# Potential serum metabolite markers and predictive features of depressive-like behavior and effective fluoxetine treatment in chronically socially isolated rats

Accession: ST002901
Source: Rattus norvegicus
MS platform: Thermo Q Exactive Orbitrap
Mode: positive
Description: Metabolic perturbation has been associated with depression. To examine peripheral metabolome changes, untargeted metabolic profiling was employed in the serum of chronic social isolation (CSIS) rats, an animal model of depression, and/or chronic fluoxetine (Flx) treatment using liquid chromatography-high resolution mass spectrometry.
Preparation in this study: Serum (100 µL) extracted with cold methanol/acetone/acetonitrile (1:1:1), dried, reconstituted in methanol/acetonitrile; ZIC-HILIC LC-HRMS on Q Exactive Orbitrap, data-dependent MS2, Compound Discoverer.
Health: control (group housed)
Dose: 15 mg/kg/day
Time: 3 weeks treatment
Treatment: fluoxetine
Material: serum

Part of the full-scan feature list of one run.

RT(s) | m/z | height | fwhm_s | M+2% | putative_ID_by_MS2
176 | 81.045 | 6.1e6 | 73 | - | C4H5N2+
176 | 217.118 | 4.8e6 | 13 | - |
176 | 483.342 | 3.5e6 | 13 | - |
176 | 95.060 | 2.6e6 | 119 | - | C5H7N2+
176 | 144.982 | 1.8e6 | 39 | 41 |
180 | 83.060 | 8.8e7 | 26 | - |
180 | 162.058 | 3.0e7 | 13 | 4 |
180 | 166.065 | 7.1e6 | 13 | - |
183 | 126.018 | 2.0e6 | 13 | - |
189 | 238.099 | 1.5e9 | 19 | 32 |
189 | 207.057 | 5.4e7 | 19 | 30 | C12H12ClO+
189 | 125.015 | 5.2e7 | 19 | 34 | C7H6Cl+
189 | 166.042 | 4.6e7 | 23 | 29 | C9H9ClN+
189 | 179.062 | 2.3e7 | 16 | 30 | C11H12Cl+
189 | 220.088 | 2.2e7 | 19 | 29 | C13H15ClN+
189 | 163.031 | 4.3e6 | 19 | 28 |
189 | 152.026 | 4.1e6 | 19 | 28 |
189 | 189.046 | 3.3e6 | 19 | 29 | C12H10Cl+
189 | 165.010 | 3.0e6 | 23 | 32 |
189 | 165.046 | 2.7e6 | 19 | - |
189 | 241.093 | 2.5e6 | 23 | - |
189 | 128.062 | 1.9e6 | 26 | - |
189 | 151.031 | 1.7e6 | 19 | 25 | C9H8Cl+
193 | 239.097 | 6.8e6 | 23 | - |
193 | 238.083 | 3.1e6 | 23 | - |
193 | 304.299 | 2.2e6 | 10 | - | C21H38N [M]+
202 | 83.060 | 8.4e7 | 19 | - |
202 | 102.065 | 2.9e6 | 23 | - | C3H8N3O+
206 | 298.346 | 5.2e6 | 13 | - | C20H44N+
209 | 61.040 | 5.7e8 | 13 | - |
209 | 102.066 | 7.4e7 | 16 | - | C3H8N3O+
212 | 61.040 | 4.8e8 | 13 | - |
212 | 121.072 | 1.4e7 | 13 | - | C2H9N4O2+
212 | 62.037 | 5.0e6 | 13 | - |
215 | 61.040 | 4.7e8 | 13 | - |
215 | 224.083 | 6.3e7 | 13 | 32 | C12H15ClNO+
215 | 62.043 | 7.0e6 | 13 | - |
215 | 100.075 | 2.9e6 | 29 | - |
218 | 363.209 | 1.7e6 | 13 | - |
222 | 81.045 | 6.0e6 | 39 | - |
222 | 286.309 | 3.8e6 | 13 | - |
222 | 84.064 | 3.6e6 | 16 | - |
222 | 95.060 | 2.3e6 | 26 | - | C5H7N2+
225 | 258.278 | 7.7e7 | 13 | - |
228 | 83.060 | 7.1e7 | 17 | - |
232 | 221.110 | 1.0e9 | 16 | 4 | Xylazine, C12H16N2S [M+H]+
232 | 230.247 | 2.9e7 | 13 | - |
232 | 222.109 | 5.4e6 | 16 | - |
232 | 477.189 | 3.3e6 | 10 | - |
232 | 148.042 | 3.1e6 | 17 | 3 | C5H10NO2S+
232 | 450.350 | 1.8e6 | 10 | - |
235 | 221.099 | 8.8e6 | 13 | - |
235 | 221.102 | 8.6e6 | 16 | - |
235 | 504.208 | 4.7e6 | 10 | - |
235 | 221.096 | 2.8e6 | 13 | - |
238 | 133.060 | 2.1e6 | 13 | - |
241 | 83.060 | 8.0e7 | 42 | - |
245 | 238.099 | 8.1e8 | 13 | 32 | Ketamine, C13H16ClNO [M+H]+
245 | 207.057 | 3.1e7 | 13 | 31 | C12H12ClO+
245 | 125.015 | 3.1e7 | 13 | 31 | C7H6Cl+
245 | 166.042 | 2.7e7 | 13 | 31 | C9H9ClN+
245 | 179.062 | 1.2e7 | 10 | 33 | C11H12Cl+
245 | 220.088 | 1.1e7 | 13 | - | C13H15ClN+
245 | 239.097 | 3.9e6 | 23 | - |
245 | 222.086 | 3.4e6 | 13 | - |
245 | 163.031 | 2.5e6 | 13 | 28 | C10H8Cl+
245 | 152.026 | 2.0e6 | 13 | 36 |
245 | 165.010 | 1.7e6 | 13 | 35 |
245 | 189.046 | 1.7e6 | 13 | - | C12H10Cl+
254 | 83.060 | 8.0e7 | 23 | - |
254 | 517.330 | 1.1e7 | 16 | 4 |
254 | 464.282 | 4.0e6 | 20 | 3 |
254 | 95.060 | 2.6e6 | 69 | - | C5H7N2+
254 | 482.293 | 1.9e6 | 20 | 3 |
254 | 346.331 | 1.9e6 | 13 | - |
258 | 302.305 | 4.6e6 | 16 | - |
258 | 500.303 | 4.0e6 | 23 | 3 |
261 | 61.040 | 7.3e6 | 20 | - |
261 | 318.300 | 7.3e6 | 17 | 2 |
261 | 253.100 | 3.7e6 | 20 | 4 | C12H17N2O2S+
264 | 188.201 | 5.6e6 | 13 | - | C11H26NO+
268 | 83.060 | 6.4e7 | 16 | - |
268 | 274.273 | 2.1e7 | 17 | 1 | C16H36NO2+
271 | 100.076 | 2.6e6 | 13 | - |
274 | 290.268 | 1.7e6 | 13 | - |
278 | 61.040 | 6.9e6 | 36 | - |
278 | 246.242 | 3.8e6 | 13 | - | C14H32NO2+
281 | 134.060 | 1.5e7 | 20 | - |
281 | 139.050 | 2.4e6 | 10 | - | C6H7N2O2+
287 | 139.050 | 1.0e7 | 10 | - |
287 | 61.040 | 5.4e6 | 20 | - |
297 | 136.062 | 3.9e6 | 10 | - |
297 | 218.211 | 2.3e6 | 13 | - |
301 | 83.060 | 5.5e7 | 27 | - |
301 | 100.076 | 3.1e6 | 36 | - |
301 | 334.237 | 3.1e6 | 13 | 3 |
301 | 144.982 | 1.7e6 | 36 | - |
301 | 144.138 | 1.6e6 | 13 | - |
301 | 104.107 | 1.5e6 | 13 | - | C5H14NO+
307 | 296.125 | 1.4e7 | 17 | 1 |
314 | 61.040 | 4.2e6 | 27 | - |
314 | 189.087 | 3.9e6 | 17 | - |
314 | 130.050 | 2.0e6 | 17 | - |
331 | 81.045 | 4.6e6 | 17 | - |
331 | 61.040 | 3.1e6 | 13 | - |
331 | 232.129 | 1.5e6 | 17 | - |
334 | 83.060 | 5.8e7 | 24 | - |
341 | 242.011 | 2.1e6 | 23 | 5 | C9H8NO5S+
344 | 426.357 | 8.0e6 | 17 | - | CAR 18:1, C25H47NO4 [M+H]+
344 | 428.373 | 4.1e6 | 13 | 4 |
347 | 533.325 | 7.8e6 | 17 | 4 |
347 | 328.138 | 6.4e6 | 17 | 2 | C15H22NO7+
347 | 182.154 | 2.8e6 | 17 | - |
347 | 516.298 | 1.6e6 | 20 | 4 |
347 | 480.277 | 1.5e6 | 20 | 3 |
351 | 400.341 | 9.8e6 | 17 | 4 | C23H46NO4+
351 | 424.341 | 4.8e6 | 17 | - | C25H46NO4+
357 | 531.309 | 8.2e6 | 17 | - | C26H47N2O7S+
357 | 514.283 | 5.2e6 | 13 | 3 |
357 | 253.100 | 3.1e6 | 13 | - | C12H17N2O2S+
357 | 370.294 | 1.6e6 | 17 | - | C21H40NO4+
361 | 372.310 | 3.5e6 | 13 | - | C21H42NO4+
364 | 492.185 | 1.9e6 | 13 | - |
367 | 294.154 | 2.6e7 | 17 | 2 |
367 | 81.045 | 7.2e6 | 73 | - | C4H5N2+
367 | 100.076 | 3.8e6 | 80 | - |
367 | 95.060 | 3.3e6 | 190 | - | C5H7N2+
367 | 104.107 | 2.5e6 | 17 | - | C5H14NO+
371 | 344.279 | 3.2e6 | 13 | - |
371 | 132.102 | 1.7e6 | 20 | - |
371 | 301.171 | 1.7e6 | 17 | - |
374 | 61.040 | 3.3e6 | 20 | - |
374 | 252.078 | 1.8e6 | 13 | 32 | C13H15ClNO2+
391 | 533.325 | 1.2e7 | 13 | 4 |
391 | 480.277 | 5.9e6 | 13 | - |
391 | 516.298 | 3.8e6 | 13 | - |
391 | 254.094 | 2.1e6 | 53 | 33 | C13H17ClNO2+
397 | 83.060 | 1.4e8 | 40 | - |
397 | 166.072 | 3.7e7 | 10 | - |
397 | 240.078 | 1.5e7 | 16 | 31 | C12H15ClNO2+
397 | 61.040 | 4.3e6 | 26 | - |
397 | 288.216 | 2.5e6 | 13 | - |
397 | 144.982 | 1.7e6 | 90 | - |
400 | 300.289 | 7.7e6 | 13 | - |
400 | 132.102 | 4.5e6 | 16 | - |
400 | 156.138 | 4.4e6 | 13 | - |
400 | 282.278 | 4.0e6 | 13 | - |
400 | 74.060 | 2.9e6 | 23 | - |
400 | 166.086 | 1.7e6 | 13 | - |
400 | 184.064 | 1.6e6 | 17 | - | C5H14NO4S+
400 | 120.081 | 1.6e6 | 13 | - | C8H10N+
400 | 224.095 | 1.6e6 | 13 | - |
404 | 74.060 | 2.3e6 | 23 | - |
404 | 218.113 | 1.8e6 | 13 | - | C8H16N3O4+
410 | 61.040 | 4.6e6 | 43 | - |
414 | 752.557 | 1.5e6 | 14 | - |
417 | 533.325 | 2.0e7 | 14 | 4 |
417 | 280.138 | 4.0e6 | 17 | 2 | C11H22NO7+
417 | 516.298 | 3.5e6 | 14 | - |
417 | 260.185 | 3.3e6 | 14 | - |
417 | 498.287 | 1.8e6 | 14 | - |
421 | 768.552 | 1.6e6 | 14 | 13 |
427 | 744.552 | 1.9e6 | 13 | 18 |
431 | 279.170 | 1.6e6 | 13 | - |
434 | 246.170 | 3.6e7 | 13 | 1 |
434 | 142.122 | 9.3e6 | 13 | - |
437 | 116.107 | 2.7e7 | 10 | - | C6H14NO+
437 | 100.076 | 5.9e6 | 50 | - | C5H10NO+
437 | 266.138 | 3.7e6 | 13 | - | C14H20NO4+
437 | 312.110 | 3.5e6 | 17 | 3 | C11H22NO7S+
441 | 61.040 | 5.0e6 | 44 | - |
441 | 245.185 | 3.1e6 | 13 | - |
441 | 174.123 | 2.9e6 | 13 | - |
441 | 244.154 | 2.1e6 | 13 | - | CAR 5:1, C12H22NO4 [M]+
444 | 132.102 | 3.2e6 | 23 | - |
447 | 232.154 | 1.8e8 | 10 | 1 | C11H22NO4+
447 | 100.075 | 6.5e6 | 20 | - | C5H10NO+
447 | 104.107 | 3.1e6 | 20 | - |
447 | 60.045 | 2.3e6 | 103 | - |
447 | 144.982 | 1.8e6 | 33 | - |
457 | 86.096 | 4.5e6 | 20 | - | C5H12N+
457 | 112.050 | 3.6e6 | 13 | - |
457 | 132.102 | 3.3e6 | 13 | - |
457 | 102.091 | 2.1e6 | 17 | - |
457 | 258.108 | 2.0e6 | 13 | - |
461 | 158.154 | 6.3e6 | 13 | - | C9H20NO+
461 | 61.040 | 3.7e6 | 43 | - |
461 | 173.092 | 2.8e6 | 30 | - |
464 | 202.107 | 6.5e6 | 13 | - | C9H16NO4+
464 | 204.086 | 1.8e6 | 13 | - |
471 | 464.312 | 1.1e7 | 10 | - | C23H47NO6P+
471 | 466.328 | 7.4e6 | 10 | - |
471 | 226.081 | 2.0e6 | 10 | - | C9H12N3O4+
471 | 367.149 | 1.5e6 | 13 | - |
474 | 218.149 | 3.1e6 | 13 | - |
474 | 85.028 | 1.9e6 | 10 | - |
477 | 218.138 | 5.1e8 | 13 | 1 |
477 | 83.060 | 1.9e8 | 20 | - |
477 | 160.133 | 3.6e7 | 10 | - |
477 | 502.291 | 9.5e6 | 13 | - |
